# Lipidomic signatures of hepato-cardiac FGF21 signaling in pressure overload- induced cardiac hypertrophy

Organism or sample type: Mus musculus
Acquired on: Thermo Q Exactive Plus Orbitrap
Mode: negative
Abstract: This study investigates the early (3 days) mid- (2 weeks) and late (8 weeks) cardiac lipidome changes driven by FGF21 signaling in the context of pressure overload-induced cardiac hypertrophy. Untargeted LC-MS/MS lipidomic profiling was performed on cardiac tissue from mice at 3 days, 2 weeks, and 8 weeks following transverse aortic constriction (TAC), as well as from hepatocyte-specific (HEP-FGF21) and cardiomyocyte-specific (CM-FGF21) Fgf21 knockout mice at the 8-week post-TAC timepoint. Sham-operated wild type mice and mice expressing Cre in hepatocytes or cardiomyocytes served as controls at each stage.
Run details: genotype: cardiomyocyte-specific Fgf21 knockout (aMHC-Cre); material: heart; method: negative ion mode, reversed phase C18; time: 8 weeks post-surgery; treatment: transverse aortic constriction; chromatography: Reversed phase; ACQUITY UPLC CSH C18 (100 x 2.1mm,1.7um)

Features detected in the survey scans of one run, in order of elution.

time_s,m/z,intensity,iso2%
412,890.5925,1.6e5,-
412,178.8574,8.9e4,-
412,212.9101,6.7e4,-
413,768.5378,7.8e4,-
413,307.0021,5.8e4,-
414,218.1292,5.8e4,-
415,765.5475,2.9e5,-
415,156.0653,8.2e4,-
416,193.9257,8.6e4,-
416,950.5592,6.1e4,-
416,433.0119,6.1e4,-
416,844.5347,8.8e4,-
416,776.5612,6.5e4,-
417,792.5570,2.3e5,-
417,178.8576,1.1e5,-
417,985.5119,9.4e4,-
417,341.0041,8.2e4,-
417,342.8554,8.1e4,-
417,337.0296,7.7e4,-
417,257.0049,6.6e4,-
417,243.8991,9.9e4,-
417,279.1715,8.5e4,-
418,353.0245,6.1e4,-
419,864.4498,2.6e5,22
419,913.4538,2.4e5,26
419,912.4553,1.2e5,-
419,175.8876,7.4e4,-
419,216.8531,6.0e4,-
419,565.0489,6.0e4,-
420,178.8575,1.3e5,-
420,335.8565,9.0e4,-
420,832.5123,6.9e4,-
420,235.1447,6.7e4,-
421,242.9055,2.9e5,-
421,840.5767,2.3e5,23
421,338.8579,9.3e4,-
421,840.6217,7.2e4,-
421,230.9879,6.9e4,-
421,243.9058,6.8e4,-
421,339.0082,6.7e4,-
421,942.4051,6.6e4,-
422,199.8501,1.6e5,-
422,311.1637,1.1e5,-
422,519.0267,6.5e4,-
423,210.8476,1.3e5,-
423,332.8556,7.1e4,-
423,782.5350,6.7e4,-
424,787.5976,3.0e5,-
424,731.4880,2.8e5,-
424,178.8575,2.4e5,-
424,839.6191,1.6e5,-
424,221.1289,1.3e5,-
424,911.5666,1.0e5,-
424,201.8790,6.4e4,-
425,177.8588,3.2e5,-
425,207.8777,9.3e4,-
425,369.0361,6.4e4,-
427,210.8476,1.4e5,-
427,889.3887,1.2e5,-
427,890.3889,1.2e5,-
427,892.3884,1.2e5,-
427,325.1805,1.1e5,-
427,856.5981,8.6e4,-
427,701.5836,7.2e4,-
428,791.5636,2.2e5,-
428,897.4459,1.2e5,-
428,886.3912,9.5e4,-
428,184.8575,9.1e4,-
428,501.0358,8.4e4,-
428,836.5458,8.3e4,-
428,890.4637,7.8e4,-
428,317.0063,7.8e4,-
428,731.6227,7.5e4,-
428,251.1399,6.2e4,-
428,333.0183,7.7e4,-
428,645.0382,6.1e4,-
429,537.0173,7.1e4,-
429,403.0217,6.7e4,-
429,152.8852,6.4e4,-
430,725.6421,2.8e5,-
430,906.5510,1.1e5,-
430,568.4945,1.1e5,-
430,745.8462,9.0e4,-
430,878.4280,7.9e4,-
430,327.2332,7.5e4,-
430,423.0081,6.0e4,-
430,896.4443,3.1e5,-
430,176.8579,1.5e5,-
430,298.1564,1.1e5,-
430,736.5514,8.7e4,-
430,399.0103,8.2e4,-
430,431.0161,7.2e4,-
430,747.1893,6.4e4,-
431,814.5009,2.3e5,-
431,158.8916,2.3e5,-
431,633.0579,7.6e4,-
431,768.5523,6.4e4,-
432,894.4445,2.8e5,-
432,894.5668,1.8e5,-
432,208.8482,1.1e5,-
432,1498.0429,1.0e5,-
432,309.1744,9.8e4,-
432,240.9901,7.4e4,-
433,172.0966,3.5e5,-
433,1488.0419,9.7e4,-
433,804.5671,8.8e4,-
433,545.0254,8.1e4,-
434,182.8554,2.1e5,-
434,181.8560,1.2e5,-
434,349.0131,9.0e4,-
434,160.9725,8.5e4,-
434,259.0011,8.0e4,-
434,313.1649,7.9e4,-
435,158.8917,2.9e5,-
435,924.4707,1.1e5,-
435,954.4042,1.0e5,-
435,763.6043,9.4e4,-
435,293.1795,6.4e4,-
435,363.0291,6.3e4,-
435,581.0438,6.2e4,-
435,333.0179,6.2e4,-
435,835.5329,5.8e4,-
435,583.0396,5.8e4,-
436,925.4534,1.2e5,-
437,876.4493,3.6e5,-
437,577.0314,8.2e4,-
437,211.8461,7.4e4,-
437,653.0444,7.1e4,-
437,356.9993,6.9e4,-
437,915.4050,6.0e4,-
437,515.0150,5.8e4,-
437,327.1805,5.8e4,-
438,206.8499,1.9e5,-
438,726.6455,1.6e5,-
438,340.2036,1.4e5,-
438,214.8506,1.3e5,-
438,150.8882,1.1e5,-
438,429.0372,6.8e4,-
438,916.4052,5.8e4,-
439,212.8485,2.9e5,-
439,209.8489,2.2e5,-
439,353.2008,7.7e4,-
439,619.0215,6.6e4,-
439,230.9872,6.5e4,-
439,453.0178,6.3e4,-
439,575.0527,5.9e4,-
439,840.4492,2.7e5,17
439,179.8590,2.5e5,-
439,176.8581,2.1e5,-
439,214.8456,1.2e5,-
439,161.9123,1.2e5,-
439,849.5848,1.2e5,-
439,283.0011,8.1e4,-
440,746.6146,2.8e5,-
440,841.5201,1.1e5,-
440,212.8448,9.4e4,-
440,188.9970,7.2e4,-
440,601.0305,6.8e4,-
440,209.8798,6.5e4,-
442,174.8597,3.8e5,-
442,944.4106,3.5e5,68
442,326.1880,2.5e5,-
442,182.8604,2.4e5,-
442,888.4499,2.1e5,-
442,210.8477,2.1e5,-
442,851.5643,2.0e5,-
442,180.8548,1.5e5,-
442,870.4603,1.5e5,-
442,154.9913,6.1e4,-
442,257.0048,5.8e4,-
442,172.0967,3.7e5,-
442,207.8776,1.7e5,-
442,179.8559,1.4e5,-
442,211.8492,1.2e5,-
442,204.8780,1.1e5,-
442,201.8790,1.0e5,-
442,180.9882,8.6e4,-
442,911.4299,8.5e4,-
442,297.1464,6.9e4,-
442,206.8783,6.9e4,-
442,321.0178,6.3e4,-
443,920.4605,2.4e5,-
443,840.5170,1.6e5,-
443,701.5841,7.2e4,-
443,541.0301,5.8e4,-
444,474.2861,9.2e4,-
444,734.5139,7.4e4,-
444,212.9971,6.8e4,-
445,248.8256,3.1e5,-
445,242.8232,2.9e5,-
445,245.8242,2.6e5,-
445,258.9007,2.4e5,-
445,330.8575,1.8e5,-
445,332.8558,1.4e5,-
445,205.8769,1.2e5,-
445,203.8773,8.6e4,-
445,304.8659,7.2e4,-
445,313.1650,7.1e4,-
445,241.8251,6.2e4,-
445,259.9009,6.0e4,-
446,201.8581,2.8e5,-
446,333.8566,2.4e5,-
446,334.8555,2.4e5,-
446,325.1807,1.5e5,-
446,198.8635,1.4e5,-
446,311.1637,1.3e5,-
446,840.6214,7.7e4,-
446,836.5465,2.9e5,15
446,335.8565,1.7e5,-
446,156.9797,9.7e4,-
446,222.9994,6.6e4,-
446,218.1292,5.8e4,-
447,245.0040,7.4e4,-
448,804.5551,1.6e5,-
448,863.6009,1.1e5,-
448,241.0101,8.0e4,-
449,219.1132,9.5e4,-
449,827.5648,7.3e4,-
450,1207.7696,1.8e5,30
450,766.5305,3.6e5,-
450,216.8531,1.1e5,-
450,162.8872,8.4e4,-
450,805.5587,8.1e4,-
450,202.8563,7.2e4,-
450,212.9972,7.2e4,-
450,166.0861,7.0e4,-
450,897.4595,6.4e4,-
451,212.9101,1.0e5,-
451,226.9941,7.6e4,-
452,199.8501,3.4e5,-
452,752.5244,1.2e5,-
452,342.8555,1.1e5,-
452,875.5658,8.6e4,-
452,243.9529,8.4e4,-
452,913.4540,8.3e4,-
452,200.8503,7.4e4,-
453,338.8579,1.4e5,-
453,193.9257,9.8e4,-
453,217.8776,9.3e4,-
453,279.1715,8.5e4,-
453,359.8460,7.1e4,-
454,273.0168,8.9e4,-
454,227.9065,8.9e4,-
454,247.8237,7.5e4,-
455,244.8970,3.3e5,-
455,259.0009,8.5e4,-
455,215.8453,6.5e4,-
455,245.8946,2.2e5,-
455,183.9162,1.5e5,-
455,198.9034,1.4e5,-
455,243.9057,1.2e5,-
455,192.9884,8.5e4,-
455,226.9087,7.4e4,-
455,182.9183,6.5e4,-
455,762.5658,5.8e4,-
456,209.0034,6.0e4,-
457,757.5031,8.4e4,-
459,762.6008,2.1e5,-
459,214.9930,9.8e4,-
459,341.8577,8.5e4,-
459,479.0336,6.9e4,-
459,230.9879,6.9e4,-
459,547.0213,6.4e4,-
459,742.6325,6.3e4,-
459,219.0043,6.1e4,-
459,577.0317,5.8e4,-
460,198.9408,3.2e5,-
460,246.9996,1.0e5,-
460,232.9294,7.4e4,-
460,253.1192,6.8e4,-
460,461.0430,6.8e4,-
460,349.0134,6.8e4,-
460,419.0327,6.7e4,-
460,235.1448,6.7e4,-
460,451.0022,6.4e4,-
461,913.5817,1.4e5,-
461,319.0021,8.8e4,-
461,451.0392,8.5e4,-
461,333.0182,7.3e4,-
461,315.0076,6.8e4,-
461,289.0116,6.7e4,-
461,615.0460,6.5e4,-
461,607.0223,6.3e4,-
461,389.0059,6.0e4,-
461,1026.5230,1.9e5,-
461,341.0040,1.2e5,-
461,842.5918,1.2e5,-
461,234.9290,1.1e5,-
461,801.5489,1.0e5,-
461,368.9994,8.4e4,-
461,234.9994,8.3e4,-
461,661.0316,7.7e4,-
461,888.5690,6.5e4,-
461,455.0142,6.4e4,-
461,319.0385,6.3e4,-
461,483.0455,6.3e4,-
461,321.0179,6.1e4,-
461,637.0690,6.0e4,-
461,399.0101,5.8e4,-
462,864.6126,1.0e5,-
462,238.9318,7.8e4,-
463,192.8894,3.3e5,-
463,178.8871,1.5e5,-
463,212.9972,8.3e4,-
463,224.9978,6.7e4,-
463,672.4981,6.5e4,-
463,265.0105,6.0e4,-
464,158.8847,3.5e5,-
464,1027.5225,3.2e5,-
464,870.4453,1.4e5,-
464,233.9302,1.0e5,-
464,175.8876,1.0e5,-
464,180.9722,1.0e5,-
464,258.0073,6.0e4,-
464,895.5820,3.8e5,19
464,189.8879,3.8e5,-
464,725.5225,3.7e5,-
464,822.4392,3.2e5,-
464,186.8869,3.2e5,-
464,992.5687,3.1e5,-
464,155.8857,2.9e5,-
464,200.9391,2.6e5,-
464,219.8779,2.4e5,-
464,220.8768,2.4e5,-
464,871.4444,1.5e5,-
464,243.0772,1.4e5,-
464,947.5813,1.2e5,-
464,994.5742,1.0e5,-
464,283.2641,8.7e4,-
464,307.0022,7.6e4,-
464,230.9874,7.2e4,-
464,517.0308,6.4e4,-
464,206.9718,6.3e4,-
466,206.9416,2.5e5,-
466,224.8796,1.7e5,-
466,172.8884,1.1e5,-
466,543.0461,8.2e4,-
466,533.0051,7.0e4,-
466,539.0341,6.8e4,-
466,308.9976,6.5e4,-
466,177.8878,6.5e4,-
466,545.0253,6.1e4,-
467,216.8788,2.3e5,-
467,221.8780,1.9e5,-
467,218.9878,1.1e5,-
467,900.3936,1.1e5,-
467,778.6061,1.0e5,-
467,176.8864,9.6e4,-
467,205.0083,8.6e4,-
467,262.9949,7.4e4,-
467,551.0332,7.1e4,-
467,413.0250,6.1e4,-
467,593.0430,6.0e4,-
467,159.8836,3.5e5,-
467,218.8771,1.8e5,-
467,1028.5239,1.7e5,-
467,433.0116,1.3e5,-
467,250.9946,1.2e5,-
467,898.3939,1.1e5,-
467,235.1083,7.6e4,-
467,180.8893,7.4e4,-
467,897.3926,6.5e4,-
467,367.0033,5.8e4,-
468,868.5640,3.6e5,48
468,838.4329,1.4e5,-
468,883.6051,1.1e5,-
468,353.0244,9.3e4,-
468,611.0339,8.4e4,-
468,519.0267,8.3e4,-
468,571.0403,8.2e4,-
468,481.0121,6.7e4,-
468,361.0120,6.7e4,-
468,507.0270,6.4e4,-
468,381.0198,6.0e4,-
468,174.8868,5.9e4,-
469,229.0088,1.1e5,-
469,447.0275,7.7e4,-
469,561.0368,7.5e4,-
469,203.9401,2.7e5,-
469,993.5729,2.0e5,-
469,946.5798,1.8e5,-
469,862.5617,1.0e5,-
469,200.9971,8.6e4,-
469,231.0045,7.8e4,-
469,641.0444,6.7e4,-
469,877.7383,6.2e4,-
469,533.0417,6.1e4,-
470,924.4105,1.5e5,99
470,267.0061,9.2e4,-
470,862.5979,7.9e4,-
470,651.0277,6.6e4,-
470,391.0028,6.1e4,-
470,271.0210,6.1e4,-
470,669.0562,6.0e4,-
471,487.0203,9.0e4,-
471,235.9304,7.2e4,-
472,864.4498,1.4e5,-
473,896.4592,9.7e4,-
473,162.9975,9.1e4,-
473,728.5240,7.0e4,-
